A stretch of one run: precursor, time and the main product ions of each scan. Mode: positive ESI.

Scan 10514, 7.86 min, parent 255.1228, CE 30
# m/z|rel_int (%)
95.0855|65
109.1015|64
111.0440|82
123.0807|100
210.8234|66

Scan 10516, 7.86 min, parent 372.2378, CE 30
# m/z|rel_int (%)
63.1558|35
88.1121|100
224.1272|33
232.6999|32

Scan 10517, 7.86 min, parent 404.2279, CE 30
# m/z|rel_int (%)
97.0650|100
247.8740|53
250.9361|59
400.2563|65

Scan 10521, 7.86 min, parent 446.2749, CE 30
# m/z|rel_int (%)
52.8392|69
55.7944|67
63.8638|61
65.8960|71
70.2167|69
83.9650|64
88.1122|100
104.6305|55

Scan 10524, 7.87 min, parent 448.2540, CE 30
# m/z|rel_int (%)
50.5385|56
53.2542|52
53.3107|53
57.3248|59
82.0341|58
85.2124|51
88.1119|100
153.2481|54
273.6275|55

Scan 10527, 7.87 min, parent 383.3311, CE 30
# m/z|rel_int (%)
86.0631|29
270.7591|35
287.9521|51
305.7382|30
383.3297|100

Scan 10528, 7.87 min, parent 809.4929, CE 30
# m/z|rel_int (%)
86.0965|8
184.0729|100
185.0760|34
186.0780|31
534.6669|5
668.4761|9

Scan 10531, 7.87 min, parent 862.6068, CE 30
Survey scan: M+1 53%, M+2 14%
# m/z|rel_int (%)
124.9996|1
184.0732|100
185.0766|1
804.5530|5

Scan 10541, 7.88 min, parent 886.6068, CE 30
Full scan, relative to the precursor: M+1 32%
# m/z|rel_int (%)
184.0734|100
450.0936|11
725.7028|10

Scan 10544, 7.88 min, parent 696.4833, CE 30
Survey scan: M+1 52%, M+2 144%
# m/z|rel_int (%)
101.8628|5
111.0434|5
119.0853|100
129.0549|7
133.0650|12
144.0898|5
272.3279|5
456.3427|5
653.1888|5

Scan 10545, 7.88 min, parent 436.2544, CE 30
# m/z|rel_int (%)
52.0484|52
92.9324|38
99.0801|39
149.0234|100
241.1644|35

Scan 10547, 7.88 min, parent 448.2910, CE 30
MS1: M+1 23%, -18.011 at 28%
# m/z|rel_int (%)
66.7452|71
79.3047|65
88.1117|100
111.7960|70
179.9559|72
217.6911|67

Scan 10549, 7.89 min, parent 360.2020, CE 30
# m/z|rel_int (%)
68.8874|80
73.5480|83
84.7511|90
100.7797|82
117.4307|81
136.1007|84
268.0826|100

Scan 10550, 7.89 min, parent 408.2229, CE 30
# m/z|rel_int (%)
64.3183|80
70.3447|84
75.7804|92
85.0608|95
137.5266|97
234.3574|86
285.5150|94
289.5995|100

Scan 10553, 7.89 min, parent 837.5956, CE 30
# m/z|rel_int (%)
144.1066|4
146.9821|7
184.0730|100
185.0769|13
394.6883|4
655.4736|12

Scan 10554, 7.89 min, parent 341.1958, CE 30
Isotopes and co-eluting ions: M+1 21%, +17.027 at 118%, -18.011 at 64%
# m/z|rel_int (%)
63.2747|100
73.1459|86
90.1425|92
167.7265|86
217.5484|99

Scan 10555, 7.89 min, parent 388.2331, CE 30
# m/z|rel_int (%)
88.1118|100
113.0667|28
168.1312|27
295.2968|30
304.9361|31

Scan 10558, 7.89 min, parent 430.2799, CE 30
# m/z|rel_int (%)
60.1817|76
116.1672|82
119.8255|86
125.3499|88
302.6135|100
331.8309|91
342.4644|81

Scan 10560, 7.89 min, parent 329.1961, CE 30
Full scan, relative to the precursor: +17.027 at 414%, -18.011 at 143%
# m/z|rel_int (%)
208.9277|100

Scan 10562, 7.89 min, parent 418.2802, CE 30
# m/z|rel_int (%)
56.3096|100
65.9367|92
98.9158|90
117.1723|86
131.8526|87

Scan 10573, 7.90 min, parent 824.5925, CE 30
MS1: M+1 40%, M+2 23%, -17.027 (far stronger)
# m/z|rel_int (%)
184.0731|100
203.1152|3
217.9656|3
502.3268|8
503.3311|6
604.2004|4

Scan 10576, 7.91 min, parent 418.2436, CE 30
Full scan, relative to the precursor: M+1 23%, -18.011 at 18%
# m/z|rel_int (%)
69.0382|67
87.0443|61
88.1120|100
193.0814|60
225.7964|60
374.2795|74

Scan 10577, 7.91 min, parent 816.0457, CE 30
# m/z|rel_int (%)
86.0963|7
91.0539|1
124.9997|2
146.9816|6
170.0579|1
184.0732|100
185.0760|1
502.3289|2
632.4685|3
643.4741|3
644.4719|1
646.4910|2

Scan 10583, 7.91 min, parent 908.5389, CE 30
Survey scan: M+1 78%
# m/z|rel_int (%)
146.9824|39
149.0353|14
184.0735|23
621.4875|14
643.4710|100
767.4653|49
826.5319|34
892.4721|14

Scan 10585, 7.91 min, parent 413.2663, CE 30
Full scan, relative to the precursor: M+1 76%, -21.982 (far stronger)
# m/z|rel_int (%)
127.4444|100
204.3923|87
267.3791|94
275.4500|99
393.4890|98

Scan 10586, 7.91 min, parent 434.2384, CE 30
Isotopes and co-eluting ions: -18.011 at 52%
# m/z|rel_int (%)
135.3976|94
279.5680|100
307.4671|91

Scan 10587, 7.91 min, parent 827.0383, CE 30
# m/z|rel_int (%)
91.0538|2
95.0852|2
109.1010|2
119.0851|3
131.0853|2
133.1008|2
146.9817|93
147.9854|2
184.0733|17
337.2742|6
465.2379|4
487.2267|2
621.4875|11
622.4926|5
643.4696|100
644.4730|44
767.4615|24
768.4662|13

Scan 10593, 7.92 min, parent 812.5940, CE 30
# m/z|rel_int (%)
86.0965|6
128.9762|6
184.0732|100
258.0965|6

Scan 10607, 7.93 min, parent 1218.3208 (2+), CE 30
# m/z|rel_int (%)
184.0732|100
185.0771|7
502.3298|15
503.3353|5
524.3175|11
643.4683|23
644.4718|11
727.7735|4
767.4621|11
768.4694|8
804.5557|12
805.5552|7
826.5416|13
827.5409|11
828.5262|6
829.5447|4
1076.2207|4
1409.8154|4

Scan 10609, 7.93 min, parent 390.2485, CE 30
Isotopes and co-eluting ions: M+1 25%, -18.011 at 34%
# m/z|rel_int (%)
108.0798|19
149.0232|100
292.2397|20
320.6641|21

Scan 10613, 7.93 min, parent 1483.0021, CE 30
# m/z|rel_int (%)
184.0731|100
185.0785|4
804.5539|5
1039.6619|4

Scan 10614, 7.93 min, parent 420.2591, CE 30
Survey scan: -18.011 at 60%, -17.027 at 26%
# m/z|rel_int (%)
73.1678|85
79.5714|95
135.0726|91
143.7667|89
162.6850|77
411.1244|100

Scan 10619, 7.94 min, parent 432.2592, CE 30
# m/z|rel_int (%)
88.1124|100
93.5335|80

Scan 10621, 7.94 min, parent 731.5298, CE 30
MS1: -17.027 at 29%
# m/z|rel_int (%)
86.0964|5
184.0733|100
185.0764|34
186.0781|16
204.8498|4
262.2679|5
270.9347|5
432.4801|4

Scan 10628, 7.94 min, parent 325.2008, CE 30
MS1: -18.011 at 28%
# m/z|rel_int (%)
69.9335|92
80.4160|100
94.4871|91
139.0771|100
160.4540|87
223.9256|77

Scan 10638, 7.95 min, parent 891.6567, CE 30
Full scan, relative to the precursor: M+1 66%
# m/z|rel_int (%)
111.2360|22
148.5594|27
184.0743|100
198.4138|25
277.8322|24

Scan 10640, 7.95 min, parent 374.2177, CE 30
# m/z|rel_int (%)
52.1673|83
58.6704|98
73.6979|75
74.8755|77
91.3390|79
98.0781|100
109.2875|81
183.5046|91
216.8614|84

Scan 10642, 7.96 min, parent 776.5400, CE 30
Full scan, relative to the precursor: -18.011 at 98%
# m/z|rel_int (%)
86.0968|27
146.9816|47
184.0740|100
194.1647|21
232.9379|26
396.7519|22
493.1078|22
593.4565|61

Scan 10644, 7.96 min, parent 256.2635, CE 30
# m/z|rel_int (%)
62.5856|22
64.5144|20
155.2111|21
231.7483|19
256.2639|100

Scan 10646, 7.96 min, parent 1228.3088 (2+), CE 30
# m/z|rel_int (%)
183.6361|10
184.0746|18
262.8737|12
283.5205|9
643.4692|100
644.4723|31
767.4683|48
768.4725|19
826.5310|90
827.5416|26

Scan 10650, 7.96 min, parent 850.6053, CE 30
# m/z|rel_int (%)
130.8387|26
154.1232|22
184.0729|100
324.0870|24
613.0856|24
667.4739|33
683.7349|22
713.4778|23

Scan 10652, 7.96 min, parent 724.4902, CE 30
# m/z|rel_int (%)
82.4537|30
84.4771|25
119.0856|100
195.3201|24
243.5425|23
256.1270|25
447.2471|25

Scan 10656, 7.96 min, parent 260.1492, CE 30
# m/z|rel_int (%)
61.0368|100
72.4732|90
85.3758|97
115.1531|83

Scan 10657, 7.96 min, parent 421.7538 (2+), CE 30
# m/z|rel_int (%)
149.8614|50
262.1924|54
299.9302|54
319.1924|61
341.1795|93
459.0569|52
502.3253|100

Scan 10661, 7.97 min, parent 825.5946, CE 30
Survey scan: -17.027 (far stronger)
# m/z|rel_int (%)
95.0855|2
109.1006|1
146.9817|54
149.1327|1
184.0731|20
185.0774|2
280.3398|1
337.2731|4
465.2388|3
487.2233|4
503.4222|1
524.3090|1
621.4874|11
643.4695|100
767.4609|23

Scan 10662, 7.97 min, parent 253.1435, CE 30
# m/z|rel_int (%)
50.3486|96
93.8335|91
122.7918|96
137.7717|94
142.6011|100
195.1063|88

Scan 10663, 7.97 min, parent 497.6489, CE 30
# m/z|rel_int (%)
109.2960|83
186.9326|86
323.3922|100
382.5202|89

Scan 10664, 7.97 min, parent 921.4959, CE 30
# m/z|rel_int (%)
184.0730|100
189.1425|3
300.0137|7
301.0141|11
502.3328|6
524.3149|10
600.4044|4
804.5534|9
842.6252|4
845.9932|4

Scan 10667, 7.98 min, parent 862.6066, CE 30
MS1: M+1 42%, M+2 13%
# m/z|rel_int (%)
124.9998|1
184.0732|100
185.0765|1
804.5527|4

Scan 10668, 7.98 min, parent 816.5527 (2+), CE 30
# m/z|rel_int (%)
184.0733|100
185.0766|2
643.4717|2
644.4722|2
767.4560|1
768.4687|1
816.5497|3

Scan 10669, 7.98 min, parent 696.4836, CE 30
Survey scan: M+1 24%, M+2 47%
# m/z|rel_int (%)
119.0854|100
130.2590|6
133.0649|9
161.8909|6

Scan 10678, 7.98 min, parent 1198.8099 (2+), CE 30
# m/z|rel_int (%)
184.0730|100
229.6664|6
460.5123|7
502.3339|13
524.3100|8
605.4534|7
625.0065|7
643.4700|31
644.4722|11
729.4467|8
767.4643|9
804.5527|12
826.5307|18
827.5218|9

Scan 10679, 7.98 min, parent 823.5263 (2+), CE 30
# m/z|rel_int (%)
184.0741|100
484.7346|21
502.3305|58
524.3141|39
842.4990|39
1458.5669|17

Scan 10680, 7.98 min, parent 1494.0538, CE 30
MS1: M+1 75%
# m/z|rel_int (%)
184.0525|5
184.0731|100
463.0085|3
728.5248|6
766.5426|5
1126.7512|3

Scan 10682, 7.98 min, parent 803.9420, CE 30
# m/z|rel_int (%)
86.0963|3
124.9996|2
184.0733|100

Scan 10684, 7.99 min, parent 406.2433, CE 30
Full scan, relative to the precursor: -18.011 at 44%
# m/z|rel_int (%)
62.8981|100
64.8986|100
69.1257|84
83.8162|93
85.4815|96
126.6590|78

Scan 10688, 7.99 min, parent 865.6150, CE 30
# m/z|rel_int (%)
137.0095|23
184.0734|100
304.8289|24
371.0637|22
379.7605|24

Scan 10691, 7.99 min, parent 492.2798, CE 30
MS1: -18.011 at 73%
# m/z|rel_int (%)
54.0289|91
249.1288|97
318.6808|100
463.9078|94

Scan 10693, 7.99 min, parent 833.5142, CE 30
# m/z|rel_int (%)
87.0996|1
104.1070|1
124.9993|4
184.0732|100
185.0766|26
185.0977|1
186.0774|14
187.0814|1
502.3308|3
524.3130|3

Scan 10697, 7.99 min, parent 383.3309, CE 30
# m/z|rel_int (%)
76.0773|27
114.8761|28
143.0337|30
247.2415|33
354.7940|27
383.3278|100

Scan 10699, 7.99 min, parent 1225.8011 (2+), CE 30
# m/z|rel_int (%)
251.3516|44
502.3275|93
524.3165|100
768.9410|43
842.5057|56

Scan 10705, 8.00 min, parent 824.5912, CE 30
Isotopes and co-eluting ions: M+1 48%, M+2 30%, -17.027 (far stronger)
# m/z|rel_int (%)
143.8124|4
184.0732|100
502.3343|9
503.3306|4
524.3166|8
545.4170|4
667.1029|4
766.5394|5

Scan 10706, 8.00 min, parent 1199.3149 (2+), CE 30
# m/z|rel_int (%)
184.0731|100
201.2164|6
260.0710|6
267.8667|7
391.3986|6
398.3198|6
416.1914|7
479.4637|6
525.3273|8
643.4647|15
644.4728|9
767.4586|7
792.6201|6
805.5681|7
826.5408|12
827.5421|11
1061.8350|7

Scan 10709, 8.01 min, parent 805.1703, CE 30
# m/z|rel_int (%)
86.0963|3
124.9995|2
184.0733|100
185.0765|4

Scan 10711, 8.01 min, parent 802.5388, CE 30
# m/z|rel_int (%)
86.0965|4
184.0731|100
209.0342|2
633.4934|3

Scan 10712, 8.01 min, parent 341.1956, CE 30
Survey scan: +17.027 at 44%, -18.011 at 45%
# m/z|rel_int (%)
63.1126|100
65.0069|90
65.4978|90
319.5638|84

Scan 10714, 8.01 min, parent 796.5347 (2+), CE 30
# m/z|rel_int (%)
153.3002|4
184.0734|100
185.0777|5
237.8504|5
274.5313|5
340.2545|4
416.8584|5
524.3143|8
586.5392|5
605.4525|15
636.8872|5
643.4706|11
644.4705|6
729.4463|5

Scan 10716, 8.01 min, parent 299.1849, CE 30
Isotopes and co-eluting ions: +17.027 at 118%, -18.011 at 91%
# m/z|rel_int (%)
54.4062|90
54.6600|96
58.8209|91
68.0950|96
87.9740|100
177.5619|96

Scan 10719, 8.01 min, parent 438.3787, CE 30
# m/z|rel_int (%)
53.4008|100
97.0649|91
109.7266|83
127.2287|82
133.0859|94
163.7834|92

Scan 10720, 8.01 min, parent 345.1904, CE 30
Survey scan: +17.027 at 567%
# m/z|rel_int (%)
55.1748|92
61.8884|91
65.4317|100
118.8519|94

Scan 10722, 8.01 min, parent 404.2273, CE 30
# m/z|rel_int (%)
74.5511|100
97.0646|95
212.6979|83
339.2021|82

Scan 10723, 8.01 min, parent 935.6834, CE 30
# m/z|rel_int (%)
102.0994|12
105.9779|13
184.0727|100
737.8245|12
872.9614|12

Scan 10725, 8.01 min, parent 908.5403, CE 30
# m/z|rel_int (%)
141.9531|33
184.0740|82
482.0621|54
643.4718|100
809.1342|45

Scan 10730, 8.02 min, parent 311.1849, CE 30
# m/z|rel_int (%)
54.0365|96
68.8867|84
162.8877|100
189.9030|93

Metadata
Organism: Caenorhabditis elegans
Mass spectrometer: Thermo Orbitrap ID-X Tribrid
Medium: NGM plates with OP50, 51 mM NaCl
Time: day 1 adult
Genotype: wild type
Material: whole worms (day 1 adults)
Method: positive mode lipidomics, C18
Sample: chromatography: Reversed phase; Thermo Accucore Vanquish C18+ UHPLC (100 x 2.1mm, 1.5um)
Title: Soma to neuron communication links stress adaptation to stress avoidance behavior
